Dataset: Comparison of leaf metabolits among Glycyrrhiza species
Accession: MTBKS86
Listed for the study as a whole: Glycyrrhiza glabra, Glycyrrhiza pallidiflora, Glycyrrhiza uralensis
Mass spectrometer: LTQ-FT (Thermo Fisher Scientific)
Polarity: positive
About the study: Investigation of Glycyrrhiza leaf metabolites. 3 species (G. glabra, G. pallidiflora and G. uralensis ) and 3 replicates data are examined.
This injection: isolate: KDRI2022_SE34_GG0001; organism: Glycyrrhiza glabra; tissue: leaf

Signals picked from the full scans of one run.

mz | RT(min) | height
307.998 | 50.06 | 2.7e4
540.613 | 50.10 | 5.1e4
307.994 | 50.10 | 3.7e4
309.991 | 50.10 | 3.0e4
309.995 | 50.10 | 2.7e4
308.002 | 50.13 | 9.9e4
309.999 | 50.20 | 4.2e4
610.276 | 50.24 | 3.5e4
304.634 | 50.24 | 2.7e4
811.922 | 50.48 | 4.4e4
607.266 | 50.48 | 3.4e4
304.641 | 50.62 | 4.1e4
811.403 | 51.03 | 3.9e4
810.401 | 51.31 | 1.0e5
610.275 | 51.31 | 3.8e4
304.634 | 51.31 | 2.6e4
397.212 | 51.31 | 2.5e4
625.276 | 51.31 | 2.5e4
810.373 | 51.35 | 9.3e4
304.642 | 51.50 | 9.4e4
611.288 | 51.50 | 7.7e4
821.409 | 51.50 | 5.8e4
405.213 | 51.50 | 3.4e4
397.216 | 51.50 | 2.9e4
607.274 | 51.50 | 2.7e4
405.464 | 51.50 | 2.6e4
1101.699 | 51.53 | 9.1e4
397.212 | 51.53 | 2.5e4
397.213 | 51.98 | 2.9e4
304.642 | 52.32 | 8.5e4
397.216 | 52.32 | 3.2e4
810.441 | 52.32 | 3.0e4
405.213 | 52.32 | 2.7e4
607.274 | 52.32 | 2.4e4
610.276 | 52.36 | 4.9e4
304.642 | 52.62 | 8.2e4
405.211 | 52.62 | 2.5e4
304.645 | 52.62 | 2.5e4
397.214 | 52.77 | 3.6e4
829.393 | 52.77 | 2.6e4
810.418 | 53.40 | 6.6e4
810.417 | 56.87 | 3.2e4
